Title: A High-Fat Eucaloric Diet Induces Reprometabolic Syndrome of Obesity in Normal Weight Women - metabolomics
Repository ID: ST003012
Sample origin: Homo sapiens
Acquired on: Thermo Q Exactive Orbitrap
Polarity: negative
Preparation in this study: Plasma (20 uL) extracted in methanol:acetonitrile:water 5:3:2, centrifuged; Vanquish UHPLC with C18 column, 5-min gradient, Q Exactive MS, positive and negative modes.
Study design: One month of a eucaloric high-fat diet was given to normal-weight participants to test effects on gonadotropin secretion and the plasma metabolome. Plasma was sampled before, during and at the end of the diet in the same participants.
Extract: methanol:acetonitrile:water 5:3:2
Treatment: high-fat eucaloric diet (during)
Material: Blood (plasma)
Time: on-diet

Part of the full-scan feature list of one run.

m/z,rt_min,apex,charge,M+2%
348.999,4.01,2.4e4,-,-
125.071,4.01,6.4e4,-,-
146.046,4.01,3.9e4,-,-
118.943,4.01,3.5e4,-,-
108.038,4.01,3.5e4,-,-
149.071,4.01,3.4e4,-,-
160.070,4.01,3.0e4,-,-
126.018,4.01,2.8e4,-,-
112.998,4.01,2.7e4,-,-
172.070,4.02,3.0e4,-,-
190.073,4.03,8.5e4,-,-
217.020,4.03,2.8e4,-,-
255.100,4.03,2.7e4,-,-
170.046,4.03,2.5e4,-,-
117.003,4.03,2.3e4,-,-
132.899,4.04,1.1e5,-,-
137.891,4.04,7.9e4,-,-
199.919,4.04,6.8e4,-,-
83.032,4.04,5.1e4,-,-
106.043,4.04,4.9e4,-,-
199.850,4.04,4.3e4,-,-
206.961,4.04,3.0e4,-,-
226.073,4.04,2.7e4,-,-
139.069,4.04,2.6e4,-,-
200.880,4.04,2.9e4,-,-
218.853,4.05,1.0e5,-,-
116.934,4.06,3.5e4,-,-
201.858,4.06,3.0e4,-,-
99.044,4.06,2.4e4,-,-
256.927,4.06,9.2e4,-,-
196.894,4.06,7.4e4,-,-
204.904,4.06,5.8e4,-,-
147.920,4.06,4.8e4,-,-
113.071,4.06,4.4e4,-,-
96.975,4.06,4.4e4,-,-
153.913,4.06,4.0e4,-,-
155.946,4.06,3.2e4,-,-
217.854,4.07,3.4e5,-,-
340.796,4.07,1.9e5,-,-
200.858,4.07,1.5e5,-,-
338.795,4.07,1.3e5,-,-
197.903,4.07,1.2e5,-,-
316.779,4.07,1.1e5,1,-
292.837,4.07,1.0e5,-,-
288.899,4.07,7.1e4,-,-
258.923,4.07,4.2e4,-,-
214.859,4.08,1.6e5,-,-
94.003,4.08,5.7e4,-,-
139.061,4.08,4.6e4,-,-
198.901,4.08,2.7e4,-,-
164.065,4.08,3.2e4,-,-
170.046,4.08,3.1e4,-,-
136.039,4.08,2.9e4,-,-
160.070,4.08,2.4e4,-,-
149.082,4.09,3.8e4,-,-
240.089,4.09,3.2e4,-,-
189.078,4.09,1.7e5,-,-
207.088,4.09,4.9e4,-,-
96.044,4.09,4.4e4,-,-
123.030,4.09,3.5e4,-,-
150.889,4.09,3.1e4,-,-
94.028,4.10,1.3e5,-,-
112.050,4.10,1.0e5,-,-
90.008,4.10,1.0e5,-,-
89.013,4.10,9.8e4,-,-
339.796,4.10,9.7e4,-,-
66.008,4.10,8.2e4,-,-
117.020,4.10,6.9e4,-,-
206.068,4.10,3.8e4,-,-
84.989,4.10,3.7e4,-,-
133.922,4.10,3.2e4,-,-
124.014,4.10,3.0e4,-,-
143.915,4.10,2.8e4,-,-
336.796,4.11,7.6e4,-,-
174.946,4.12,2.8e5,-,-
337.797,4.12,1.5e5,-,-
173.046,4.12,1.1e5,-,-
334.798,4.12,1.1e5,-,-
174.066,4.12,9.5e4,-,-
201.078,4.12,9.3e4,-,-
274.884,4.12,9.3e4,-,-
342.799,4.12,7.8e4,-,-
210.921,4.12,6.9e4,-,-
228.089,4.12,5.8e4,-,-
124.039,4.12,5.8e4,-,-
242.911,4.12,5.7e4,-,-
123.038,4.12,5.3e4,-,-
129.003,4.12,4.0e4,-,-
341.796,4.12,3.7e4,-,-
185.046,4.12,3.6e4,-,-
286.998,4.12,3.5e4,-,-
169.908,4.12,3.5e4,-,-
117.931,4.12,3.4e4,-,-
292.892,4.12,3.3e4,-,-
119.024,4.12,2.0e5,-,-
161.046,4.12,1.6e5,-,-
187.062,4.12,1.6e5,-,-
193.072,4.12,1.3e5,-,-
192.077,4.12,7.5e4,-,-
214.073,4.12,7.5e4,-,-
147.055,4.12,7.2e4,-,-
126.066,4.12,5.9e4,-,-
132.019,4.12,5.7e4,-,-
199.062,4.12,5.5e4,-,-
165.041,4.12,5.1e4,-,-
219.088,4.12,4.9e4,-,-
155.035,4.12,4.5e4,-,-
178.950,4.12,4.4e4,-,-
178.073,4.12,4.1e4,-,-
165.066,4.12,4.1e4,-,-
276.879,4.12,4.0e4,-,-
226.073,4.12,4.0e4,-,-
149.071,4.12,3.7e4,-,-
146.046,4.12,3.7e4,-,-
229.084,4.12,3.6e4,-,-
186.067,4.12,3.5e4,-,-
171.077,4.12,3.4e4,-,-
214.933,4.12,3.3e4,-,-
215.093,4.12,3.2e4,-,-
242.105,4.12,3.2e4,-,-
246.100,4.12,3.1e4,-,-
145.040,4.12,3.1e4,-,-
255.100,4.12,2.9e4,-,-
188.046,4.12,2.4e4,-,-
213.078,4.13,4.2e4,-,-
140.045,4.13,2.7e5,-,-
132.922,4.13,2.2e5,-,-
88.987,4.13,2.0e5,-,-
98.035,4.13,1.8e5,-,-
151.050,4.13,1.6e5,-,-
111.055,4.13,1.5e5,-,-
78.958,4.13,1.1e5,-,-
285.990,4.13,1.0e5,-,-
244.924,4.13,7.9e4,-,-
196.905,4.13,6.4e4,-,-
158.035,4.13,5.7e4,-,-
108.044,4.13,5.3e4,-,-
135.038,4.13,4.4e4,-,-
164.934,4.13,4.2e4,-,-
196.977,4.13,4.0e4,-,-
198.918,4.13,3.8e4,-,-
243.100,4.13,3.6e4,-,-
209.068,4.13,3.6e4,-,-
77.013,4.13,3.4e4,-,-
189.041,4.13,3.1e4,-,-
116.961,4.13,3.0e4,-,-
231.089,4.13,3.0e4,-,-
184.072,4.13,2.8e4,-,-
121.039,4.14,3.9e5,1,-
240.933,4.14,2.7e5,-,-
175.062,4.14,2.5e5,-,-
139.050,4.14,2.0e5,-,-
152.046,4.14,2.0e5,-,-
166.061,4.14,1.8e5,-,-
160.051,4.14,1.8e5,-,-
154.061,4.14,1.6e5,-,-
178.061,4.14,1.5e5,-,-
223.977,4.14,1.5e5,-,-
209.961,4.14,1.3e5,-,-
179.057,4.14,1.2e5,-,-
169.061,4.14,1.0e5,-,-
137.046,4.14,1.0e5,-,-
151.061,4.14,9.6e4,-,-
191.057,4.14,8.6e4,-,-
84.019,4.14,8.3e4,-,-
168.077,4.14,7.4e4,-,-
238.990,4.14,7.3e4,-,-
176.046,4.14,7.0e4,-,-
149.035,4.14,6.8e4,-,-
85.039,4.14,6.1e4,-,-
176.082,4.14,5.8e4,-,-
217.073,4.14,5.4e4,-,-
194.057,4.14,5.4e4,-,-
153.066,4.14,5.4e4,-,-
203.057,4.14,5.4e4,-,-
172.051,4.14,5.3e4,-,-
181.072,4.14,5.2e4,-,-
162.030,4.14,5.0e4,-,-
176.057,4.14,4.9e4,-,-
177.041,4.14,4.7e4,-,-
163.050,4.14,4.6e4,-,-
200.057,4.14,4.6e4,-,-
167.045,4.14,4.4e4,-,-
84.021,4.14,4.1e4,-,-
208.072,4.14,4.1e4,-,-
272.959,4.14,4.1e4,-,-
220.084,4.14,4.0e4,-,-
218.104,4.14,3.6e4,-,-
92.013,4.14,3.4e4,-,-
195.088,4.14,3.3e4,-,-
170.978,4.14,3.2e4,-,-
221.068,4.14,3.0e4,-,-
218.068,4.15,3.9e4,-,-
184.903,4.15,3.8e4,-,-
244.084,4.15,2.8e4,-,-
147.030,4.16,6.5e4,-,-
108.027,4.16,3.6e4,-,-
234.872,4.16,2.2e5,-,-
144.998,4.16,1.9e5,-,-
180.965,4.16,1.8e5,1,-
210.958,4.16,1.8e5,-,-
189.007,4.16,1.7e5,-,-
254.949,4.16,1.6e5,-,-
188.009,4.16,1.6e5,1,-
130.982,4.16,1.5e5,-,-
135.030,4.16,8.5e4,-,-
242.930,4.16,6.6e4,-,-
167.057,4.16,6.1e4,-,-
241.933,4.16,5.8e4,-,-
190.062,4.16,5.8e4,-,-
98.043,4.16,5.5e4,-,-
232.084,4.16,4.5e4,-,-
114.987,4.16,4.0e4,-,-
258.943,4.16,3.8e4,-,-
196.072,4.16,3.7e4,-,-
149.071,4.16,3.6e4,-,-
96.027,4.16,3.2e4,-,-
224.974,4.17,1.6e5,-,-
237.992,4.17,7.1e4,-,-
212.937,4.17,4.5e4,-,-
142.061,4.17,3.7e4,-,-
300.900,4.17,3.6e4,-,-
192.964,4.17,3.1e4,-,-
336.957,4.17,3.0e4,-,-
276.896,4.17,2.8e4,-,-
146.995,4.17,2.4e4,-,-
235.084,4.18,2.8e4,-,-
240.871,4.18,3.5e5,-,-
242.873,4.18,1.4e5,-,-
236.870,4.18,1.4e5,-,-
230.909,4.18,5.0e4,-,-
117.003,4.18,4.9e4,-,-
258.923,4.18,4.5e4,-,-
256.946,4.18,4.2e4,-,-
193.926,4.18,2.7e4,-,-
286.998,4.18,2.4e4,-,-
125.928,4.18,2.4e4,-,-
99.027,4.18,2.1e4,-,-
161.893,4.19,3.9e5,-,-
158.892,4.19,3.5e5,-,-
160.976,4.19,3.1e5,-,-
238.870,4.19,2.5e5,-,-
237.871,4.19,2.4e5,-,-
239.871,4.19,1.5e5,-,-
194.981,4.19,1.4e5,-,-
134.959,4.19,1.3e5,-,-
159.014,4.19,1.3e5,-,-
135.019,4.19,1.1e5,-,-
152.970,4.19,8.7e4,-,-
202.903,4.19,3.5e4,-,-
255.949,4.19,3.1e4,-,-
142.943,4.19,3.0e4,-,-
198.905,4.19,3.0e4,-,-
192.948,4.21,3.0e4,-,-
94.982,4.21,1.9e4,-,-
246.887,4.21,4.8e4,-,-
200.880,4.21,4.4e4,-,-
201.904,4.21,3.4e4,-,-
270.926,4.21,3.0e4,-,-
256.866,4.21,2.8e4,-,-
142.050,4.22,4.0e4,-,-
206.980,4.22,2.4e4,-,-
215.914,4.22,2.3e4,-,-
100.925,4.22,2.2e4,-,-
341.796,4.23,2.7e4,-,-
178.942,4.23,2.6e4,-,-
214.933,4.23,2.5e4,-,-
136.039,4.23,2.4e4,-,-
260.902,4.25,4.4e4,-,-
195.052,4.25,2.2e4,-,-
168.910,4.25,2.0e4,-,-
194.927,4.25,1.8e4,-,-
146.960,4.25,2.8e5,-,-
224.938,4.25,1.5e5,-,-
118.965,4.25,1.0e5,-,-
132.981,4.25,7.7e4,-,-
196.943,4.25,6.4e4,-,-
178.932,4.25,6.2e4,-,-
252.970,4.25,4.4e4,-,-
293.892,4.25,2.9e4,-,-
274.918,4.25,2.3e4,-,-
116.914,4.25,2.0e4,-,-
220.996,4.25,1.9e4,-,-
156.066,4.25,1.8e4,-,-
140.939,4.26,1.9e4,-,-
238.954,4.27,1.1e5,-,-
203.990,4.27,5.6e4,-,-
131.045,4.27,3.3e4,-,-
121.003,4.27,3.0e4,-,-
117.932,4.27,2.6e4,-,-
197.067,4.27,2.4e4,-,-
190.888,4.27,2.0e4,-,-
114.055,4.27,2.0e4,-,-
153.041,4.28,2.7e4,-,-
165.030,4.28,1.9e4,-,-
172.885,4.29,4.3e4,-,-
168.948,4.29,4.1e4,-,-
150.889,4.29,3.2e4,-,-
158.056,4.29,3.1e4,-,-
100.925,4.29,2.5e4,-,-
206.906,4.29,2.2e4,-,-
259.819,4.29,2.2e4,-,-
172.997,4.29,2.0e4,-,-
116.923,4.30,9.7e4,-,-
256.910,4.30,4.2e4,-,-
190.928,4.30,2.1e4,-,-
247.886,4.30,1.7e4,-,-
253.866,4.30,2.1e4,-,-
269.983,4.30,1.9e4,-,-
150.937,4.31,6.6e4,-,-
133.922,4.31,3.0e4,-,-
90.970,4.32,4.6e4,-,-
214.896,4.32,2.8e4,-,-
101.932,4.32,2.6e4,-,-
262.819,4.32,2.6e4,-,-
260.818,4.32,2.3e4,-,-
136.936,4.32,1.6e4,-,-
206.057,4.32,1.6e4,-,-
183.077,4.32,1.6e4,-,-
185.056,4.33,1.8e4,-,-
110.071,4.34,1.5e4,-,-
372.809,4.34,1.4e4,-,-
145.032,4.34,1.3e4,-,-
142.943,4.35,1.6e4,-,-
183.934,4.36,1.4e4,-,-
131.081,4.37,1.3e4,-,-
116.924,4.37,7.5e4,-,-
94.982,4.38,2.1e4,-,-
77.013,4.38,1.3e4,-,-
187.097,4.41,1.2e4,-,-
149.054,4.41,1.6e4,-,-
116.936,4.41,1.4e4,-,-
258.944,4.41,1.3e4,-,-
83.026,4.42,2.2e4,-,-
198.905,4.42,1.7e4,-,-
198.051,4.42,1.7e4,-,-
100.998,4.43,1.6e5,-,-
99.990,4.43,2.3e4,-,-
80.000,4.43,1.5e4,-,-
112.026,4.44,1.5e4,-,-
151.025,4.44,1.2e4,-,-
190.928,4.46,1.3e4,-,-
269.861,4.47,1.6e4,-,-
161.012,4.47,1.6e4,-,-
278.930,4.47,1.3e4,-,-
171.498,4.47,1.3e4,-,-
117.932,4.47,1.3e4,-,-
142.989,4.47,1.3e4,-,-
124.003,4.47,1.3e4,-,-
289.897,4.47,1.3e4,-,-
115.002,4.48,2.2e4,-,-
193.926,4.48,1.6e4,-,-
250.867,4.48,1.6e4,-,-
92.973,4.48,1.3e4,-,-
136.039,4.48,1.3e4,-,-
172.965,4.48,1.2e4,-,-
183.052,4.48,1.2e4,-,-
116.961,4.49,1.5e4,-,-
272.861,4.49,2.4e4,-,-
94.982,4.49,2.1e4,-,-
254.865,4.49,1.9e4,-,-
270.860,4.49,1.5e4,-,-
199.170,4.49,1.4e4,-,-
190.888,4.49,1.3e4,-,-
266.862,4.50,1.6e4,-,-
207.105,4.50,1.4e4,-,-
169.025,4.51,1.2e4,-,-
198.901,4.52,1.3e4,-,-
122.035,4.58,3.1e5,-,-
118.926,4.58,1.7e5,-,-
187.097,4.58,1.3e4,-,-
172.965,4.58,1.3e4,-,-
311.902,4.58,1.2e4,-,-
198.954,4.59,1.3e4,-,-
124.003,4.59,1.3e4,-,-
150.946,4.60,1.4e4,-,-
151.014,4.61,1.4e4,-,-
185.056,4.61,1.2e4,-,-
137.071,4.62,1.2e4,-,-
116.923,4.65,4.9e4,-,-
163.967,4.65,1.4e4,-,-
142.989,4.65,1.2e4,-,-
184.036,4.67,1.3e4,-,-
203.057,4.67,1.2e4,-,-
207.052,4.68,1.3e4,-,-
172.965,4.68,1.2e4,-,-
183.040,4.69,1.3e4,-,-
172.949,4.70,1.4e4,-,-
115.002,4.71,1.8e4,-,-
93.000,4.71,1.3e4,-,-
118.926,4.74,1.5e5,-,-
138.038,4.75,1.4e4,-,-
172.965,4.75,1.4e4,-,-
128.009,4.75,1.2e4,-,-
115.002,4.76,1.9e4,-,-
124.003,4.76,1.3e4,-,-
219.963,4.76,1.3e4,-,-
151.014,4.76,1.2e4,-,-
118.926,4.81,1.6e5,-,-
83.026,4.81,1.6e4,-,-
115.002,4.83,1.6e4,-,-
116.923,4.87,3.9e4,-,-
116.924,4.87,3.7e4,-,-
207.052,4.87,1.2e4,-,-
131.035,4.89,1.9e4,-,-
115.002,4.94,1.7e4,-,-
131.035,4.94,1.8e4,-,-
